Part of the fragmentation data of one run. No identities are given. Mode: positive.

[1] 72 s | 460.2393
strong (>30%): 242.100
medium (5-30%): 101.070 130.104 147.077 157.133 185.092 187.142 197.129 200.097 201.086 209.092 215.137 217.078 225.125 229.154 240.089 240.128 242.154 243.104 244.080 244.120 244.164 254.154 258.109 258.145 274.101 295.122 329.138

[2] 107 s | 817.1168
strong (>30%): 179.070 196.095 622.027
medium (5-30%): 136.077 137.058 137.076 197.097 540.015 623.019
weak (<5%): 104.053 119.047 155.117 180.056 196.047 312.128 316.135 528.246 658.247 743.291 814.333

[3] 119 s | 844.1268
strong (>30%): 622.030
medium (5-30%): 166.084 177.099 223.109 621.954 623.040
weak (<5%): 120.082 167.094 185.161 191.093 226.009 428.175 586.464 618.174 714.246

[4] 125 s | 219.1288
strong (>30%): 110.071 156.077
medium (5-30%): 93.046 111.077 157.084
weak (<5%): 86.097 95.059 96.062 98.061 103.057 116.069 125.069 130.098 138.063 157.134 181.101 207.123

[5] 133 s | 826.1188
strong (>30%): 188.070 622.030
medium (5-30%): 205.097 623.034
weak (<5%): 146.060 189.074 206.099 624.038

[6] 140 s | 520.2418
strong (>30%): 203.070 218.153 261.143 303.102 389.127 520.244
medium (5-30%): 129.101 132.103 136.078 147.114 171.110 187.074 188.065 201.084 203.098 215.138 229.126 232.100 243.135 244.129 270.113 272.115 278.152 288.110 300.155 329.181 347.190 518.300

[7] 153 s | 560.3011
strong (>30%): 186.087 285.154
medium (5-30%): 159.076 169.059 171.148 187.087 199.143 201.120 213.090 243.108 244.133 258.144 286.157
weak (<5%): 141.065 155.084 156.077 157.100 177.087 185.090 186.132 203.102 207.080 216.103 229.115 230.116 240.133 257.155 304.131

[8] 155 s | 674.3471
strong (>30%): 674.345
medium (5-30%): 129.101 147.077 157.133 185.094 185.129 189.088 202.080 203.095 204.131 213.088 215.138 227.102 229.124 230.112 243.132 244.130 258.108 259.098 272.125 303.203 314.145 332.151 371.193 442.282 460.213 474.207 575.272

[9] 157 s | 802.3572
strong (>30%): 180.102 622.030
medium (5-30%): 120.080 181.110 213.081 235.092 242.148 243.108 326.163 339.201 454.226 459.185 477.193 478.192 568.276 623.035 669.323 799.392 800.434 802.359
weak (<5%): 230.109 343.198 373.169 455.223 460.169 468.220 569.263 613.293

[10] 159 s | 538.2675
strong (>30%): 129.102 133.060 227.067 242.188 244.093
medium (5-30%): 87.057 102.056 134.061 216.096 217.082 223.112 226.083 226.154 228.135 230.114 231.096 245.082 256.163 262.102 270.139 341.254 345.138 357.212 385.206 391.143 470.295 474.188 538.264

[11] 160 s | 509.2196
strong (>30%): 155.116 156.077 203.119 257.124
medium (5-30%): 86.095 104.053 129.102 147.075 147.114 175.072 185.166 189.088 201.122 204.124 213.089 227.099 229.117 231.115 239.114 245.111 247.072 258.129 260.082 261.088 284.121 341.179 346.142 413.218

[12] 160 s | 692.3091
strong (>30%): 173.128 201.122 403.151
medium (5-30%): 129.104 148.060 159.075 174.130 187.109 216.097 230.110 231.099 240.132 246.110 249.107 256.091 258.110 272.162 274.093 300.118 302.136 304.136 309.116 327.131 387.190 404.150 444.209 492.190 674.302

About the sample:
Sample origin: Mus musculus
MS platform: maXis
Preparation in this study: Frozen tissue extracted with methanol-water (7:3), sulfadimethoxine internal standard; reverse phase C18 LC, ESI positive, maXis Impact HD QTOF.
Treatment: gavage of Glycocholic acid
Health: healthy
Method: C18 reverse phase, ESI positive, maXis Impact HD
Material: duodenum
Extract: methanol-water (7:3)
Background: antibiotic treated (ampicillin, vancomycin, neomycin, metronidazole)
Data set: Antibiotic Mice All Tissue
